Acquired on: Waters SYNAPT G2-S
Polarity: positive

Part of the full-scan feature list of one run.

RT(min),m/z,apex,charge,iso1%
1.77,274.111,4.0e3,-,-
1.77,149.060,2.5e3,-,-
1.77,192.066,2.3e3,-,-
1.77,189.053,2.3e3,-,-
1.77,311.140,1.9e3,-,-
1.77,269.008,1.9e3,-,-
1.77,127.076,1.4e3,-,-
1.77,189.102,1.2e3,-,-
1.77,260.149,8.5e2,-,-
1.77,191.144,6.2e2,-,-
1.77,200.071,4.0e2,-,-
1.79,119.049,7.6e3,-,-
1.79,137.060,6.5e3,-,-
1.79,332.133,5.9e3,1,22
1.79,310.165,5.4e3,-,-
1.79,153.055,5.4e3,-,-
1.79,283.165,4.2e3,-,-
1.79,156.102,3.6e3,-,-
1.79,462.291,3.1e3,-,-
1.79,131.086,2.5e3,-,-
1.79,216.123,2.4e3,-,-
1.79,195.066,2.4e3,-,-
1.79,128.107,2.0e3,-,-
1.79,211.144,2.0e3,-,-
1.79,467.244,1.8e3,-,-
1.79,200.128,1.7e3,-,-
1.79,372.126,1.6e3,-,-
1.79,250.109,1.6e3,-,-
1.79,222.076,1.4e3,-,-
1.79,125.097,1.3e3,-,-
1.79,141.091,1.1e3,-,-
1.79,437.153,6.7e2,-,-
1.80,254.102,6.2e3,-,-
1.80,265.154,5.7e3,-,-
1.80,248.128,3.7e3,-,-
1.80,225.123,3.4e3,-,-
1.80,445.264,3.3e3,-,-
1.80,283.129,3.1e3,-,-
1.80,237.160,1.6e3,-,-
1.80,211.096,1.3e3,-,-
1.80,325.085,1.1e3,-,-
1.80,174.022,1.0e3,-,-
1.80,241.144,9.0e2,-,-
1.80,111.045,4.4e2,-,-
1.82,191.107,8.2e3,-,-
1.82,192.103,5.7e3,-,-
1.82,406.206,3.5e3,-,-
1.82,180.102,3.3e3,-,-
1.82,427.134,2.8e3,-,-
1.82,357.058,2.7e3,-,-
1.82,221.128,2.6e3,-,-
1.82,359.134,2.6e3,-,-
1.82,163.112,2.4e3,-,-
1.82,167.107,2.3e3,-,-
1.82,165.053,2.2e3,-,-
1.82,178.050,2.0e3,-,-
1.82,145.101,1.9e3,-,-
1.82,259.108,1.8e3,-,-
1.82,238.106,1.7e3,-,-
1.82,235.108,1.7e3,-,-
1.82,150.056,1.5e3,-,-
1.82,220.096,1.4e3,-,-
1.82,153.091,1.1e3,-,-
1.82,481.179,1.0e3,-,-
1.82,117.071,9.8e2,-,-
1.82,232.117,8.2e2,-,-
1.82,173.096,8.2e2,-,-
1.82,115.055,6.9e2,-,-
1.82,223.133,5.7e2,-,-
1.84,130.066,7.8e3,-,-
1.84,158.060,3.8e3,-,-
1.84,316.211,3.2e3,-,-
1.84,289.069,3.2e3,-,-
1.84,240.123,3.2e3,-,-
1.84,327.140,2.2e3,-,-
1.84,175.148,2.1e3,-,-
1.84,207.065,1.9e3,-,-
1.84,527.048,1.7e3,-,-
1.84,242.138,1.7e3,-,-
1.84,152.107,1.6e3,-,-
1.84,106.065,1.4e3,-,-
1.84,119.086,1.1e3,-,-
1.84,253.117,1.1e3,-,-
1.84,282.145,1.1e3,-,-
1.84,256.118,1.0e3,-,-
1.84,304.120,7.9e2,-,-
1.84,141.018,7.6e2,-,-
1.84,103.054,6.7e2,-,-
1.84,133.053,6.1e2,-,-
1.84,233.118,6.1e2,-,-
1.84,172.076,5.8e2,-,-
1.85,166.123,7.9e3,-,-
1.85,227.139,6.5e3,-,-
1.85,195.101,4.8e3,-,-
1.85,285.085,4.6e3,-,-
1.85,246.170,2.0e3,-,-
1.85,132.045,1.8e3,-,-
1.85,205.086,6.4e2,-,-
1.85,145.065,5.8e2,-,-
1.87,244.097,7.6e3,-,-
1.87,209.129,5.3e3,-,-
1.87,174.091,5.2e3,-,-
1.87,181.086,4.2e3,-,-
1.87,266.139,3.3e3,-,-
1.87,160.076,2.6e3,-,-
1.87,163.076,2.3e3,-,-
1.87,174.056,1.7e3,-,-
1.87,223.144,1.7e3,-,-
1.87,188.107,1.6e3,-,-
1.87,254.138,1.5e3,-,-
1.87,135.081,1.5e3,-,-
1.87,267.137,1.5e3,-,-
1.87,211.133,1.1e3,-,-
1.87,232.133,1.1e3,-,-
1.87,171.117,1.0e3,-,-
1.87,215.125,8.1e2,-,-
1.87,217.124,4.9e2,-,-
1.89,189.127,7.6e3,-,-
1.89,166.086,6.4e3,-,-
1.89,269.149,5.5e3,-,-
1.89,207.138,4.5e3,-,-
1.89,123.044,4.0e3,-,-
1.89,158.097,3.7e3,-,-
1.89,180.066,3.6e3,-,-
1.89,132.102,3.4e3,-,-
1.89,243.135,3.3e3,-,-
1.89,279.170,3.2e3,-,-
1.89,270.133,3.0e3,-,-
1.89,271.128,2.6e3,-,-
1.89,177.091,2.2e3,-,-
1.89,201.124,2.2e3,-,-
1.89,247.130,2.2e3,-,-
1.89,225.123,2.1e3,-,-
1.89,224.129,1.8e3,-,-
1.89,181.097,1.7e3,-,-
1.89,168.081,1.2e3,-,-
1.89,312.126,1.1e3,-,-
1.89,311.147,7.4e2,-,-
1.89,169.086,5.7e2,-,-
1.89,128.062,5.1e2,-,-
1.92,177.055,4.7e3,-,-
1.92,151.112,2.2e3,-,-
1.92,331.132,2.2e3,-,-
1.92,145.029,2.1e3,-,-
1.92,191.072,1.5e3,-,-
1.92,340.177,9.8e2,-,-
1.92,343.134,7.1e2,-,-
1.92,328.223,6.2e2,-,-
1.93,261.123,5.9e3,-,-
1.93,176.072,4.9e3,-,-
1.93,109.101,4.1e3,-,-
1.93,122.027,4.0e3,-,-
1.93,161.108,2.9e3,-,-
1.93,163.123,2.4e3,-,-
1.93,176.108,2.1e3,-,-
1.93,128.071,2.0e3,-,-
1.93,148.076,2.0e3,-,-
1.93,247.110,1.8e3,-,-
1.93,122.060,1.8e3,-,-
1.93,132.082,1.4e3,-,-
1.93,265.118,1.2e3,-,-
1.93,313.129,1.1e3,-,-
1.93,357.152,1.0e3,-,-
1.93,375.130,1.0e3,-,-
1.93,346.197,9.3e2,-,-
1.93,229.106,5.4e2,-,-
1.95,209.117,5.7e3,-,-
1.95,330.191,2.4e3,-,-
1.95,186.113,2.1e3,-,-
1.95,191.143,2.0e3,-,-
1.95,425.177,1.6e3,-,-
1.95,173.133,1.4e3,-,-
1.95,379.161,9.9e2,-,-
1.95,366.118,7.0e2,-,-
1.97,247.075,7.0e3,-,-
1.97,172.061,5.2e3,-,-
1.97,550.342,3.1e3,-,-
1.97,463.087,2.7e3,-,-
1.97,275.104,2.3e3,-,-
1.97,286.111,1.7e3,-,-
1.97,162.022,1.4e3,-,-
1.97,148.040,7.8e2,-,-
1.97,441.171,4.1e2,-,-
1.99,162.092,4.1e3,-,-
1.99,179.106,3.1e3,-,-
1.99,136.076,2.2e3,-,-
1.99,240.121,2.0e3,-,-
1.99,125.096,2.0e3,-,-
1.99,159.092,1.3e3,-,-
1.99,401.175,7.7e2,-,-
1.99,170.060,7.4e2,-,-
1.99,221.117,4.8e2,-,-
2.00,493.280,7.1e3,-,-
2.00,338.170,3.2e3,-,-
2.00,177.102,2.0e3,-,-
2.00,105.070,1.6e3,-,-
2.00,275.092,1.5e3,-,-
2.00,287.055,1.5e3,-,-
2.00,451.124,1.4e3,-,-
2.00,263.103,1.2e3,-,-
